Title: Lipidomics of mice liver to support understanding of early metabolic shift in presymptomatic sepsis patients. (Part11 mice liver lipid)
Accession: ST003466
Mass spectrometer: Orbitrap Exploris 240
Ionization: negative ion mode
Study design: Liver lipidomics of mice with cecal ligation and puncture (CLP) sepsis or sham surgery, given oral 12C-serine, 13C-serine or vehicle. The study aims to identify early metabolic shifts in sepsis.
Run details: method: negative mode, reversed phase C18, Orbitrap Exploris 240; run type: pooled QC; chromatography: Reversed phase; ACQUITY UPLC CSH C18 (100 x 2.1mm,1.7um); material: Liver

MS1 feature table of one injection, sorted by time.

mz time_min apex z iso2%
507.121 3.74 1.4e6 1 -
754.178 3.74 1.1e6 - -
849.123 3.74 1.0e6 1 82
433.102 3.74 9.8e5 - -
391.092 3.74 9.1e5 - -
730.094 3.74 8.4e5 - -
373.045 3.74 6.9e5 - -
227.494 3.74 6.8e5 - -
841.173 3.74 6.8e5 - -
311.169 3.74 4.0e5 - -
828.095 3.75 1.4e6 1 52
709.171 3.75 1.1e6 - -
710.170 3.75 1.1e6 1 -
765.155 3.75 1.1e6 1 -
445.084 3.75 8.9e5 - -
773.185 3.75 5.1e5 - -
565.109 3.76 1.3e6 - -
812.102 3.76 6.3e5 - -
773.142 3.76 5.3e5 - -
1420.262 3.78 1.0e6 1 -
1456.239 3.78 7.6e5 1 -
771.146 3.78 4.4e5 - -
655.159 3.78 3.5e5 - -
870.048 3.78 3.4e5 - -
645.130 3.79 1.5e6 1 62
814.105 3.79 3.1e5 - -
443.248 3.79 2.6e5 - -
1426.259 3.79 1.8e5 - -
715.126 3.80 5.9e5 1 -
831.044 3.80 3.5e5 1 -
681.155 3.80 1.7e5 - -
846.011 3.81 4.2e5 1 54
868.049 3.81 3.5e5 1 -
754.076 3.81 3.3e5 - -
736.015 3.81 2.9e5 1 -
845.013 3.81 2.3e5 - -
735.019 3.81 2.2e5 - -
705.097 3.81 1.9e5 - -
756.075 3.81 1.9e5 - -
834.042 3.81 1.7e5 - -
744.047 3.82 5.4e5 1 67
734.018 3.82 2.6e5 - -
722.127 3.86 4.4e5 - -
748.146 3.86 3.4e5 - -
749.147 3.86 2.8e5 1 32
505.051 3.86 1.7e5 1 40
774.039 3.87 9.0e5 1 85
723.125 3.87 5.7e5 1 -
784.068 3.87 5.5e5 - -
785.090 3.89 5.6e5 1 51
841.502 3.92 3.1e5 1 15
299.002 3.92 2.5e5 - -
722.149 3.92 2.2e5 - -
705.097 3.93 1.9e5 - -
831.094 3.94 8.7e5 1 50
841.988 3.94 1.6e5 1 -
783.114 3.95 2.6e5 1 -
671.097 4.00 4.6e5 1 61
446.103 4.00 2.5e5 - -
444.105 4.00 2.4e5 - -
383.189 4.00 2.4e5 1 -
412.192 4.00 2.0e5 1 -
797.126 4.00 1.5e5 - -
849.112 4.01 4.6e5 1 72
495.221 4.01 2.2e5 - -
798.126 4.01 1.6e5 - -
1037.406 4.01 1.5e5 1 57
521.103 4.01 1.4e5 - -
743.139 4.01 1.4e5 - -
748.147 4.03 1.3e6 1 52
641.107 4.03 1.1e6 1 44
505.051 4.03 7.7e5 1 42
685.151 4.03 5.7e5 1 49
667.141 4.03 5.4e5 1 43
744.135 4.03 4.7e5 - -
745.136 4.03 3.6e5 1 39
711.148 4.03 2.4e5 1 63
993.381 4.03 1.9e5 1 55
965.081 4.03 1.9e5 1 72
845.136 4.03 1.8e5 1 43
821.117 4.03 1.5e5 1 59
770.167 4.03 1.4e5 - -
774.039 4.04 9.5e5 1 76
784.069 4.04 6.5e5 1 48
885.488 4.05 1.6e5 1 -
493.242 4.06 3.4e5 - -
346.018 4.07 1.5e5 - -
655.159 4.08 1.3e6 1 37
903.152 4.08 4.8e5 1 61
256.955 4.09 6.1e5 - -
810.034 4.10 1.3e6 1 45
808.036 4.10 1.1e6 1 -
803.141 4.10 8.3e5 1 9
521.082 4.10 6.8e5 1 28
828.094 4.10 6.6e5 1 50
604.461 4.10 5.7e5 1 10
849.123 4.10 2.1e5 - -
831.043 4.10 1.7e5 1 69
298.047 4.10 1.6e5 - -
841.072 4.10 1.5e5 1 63
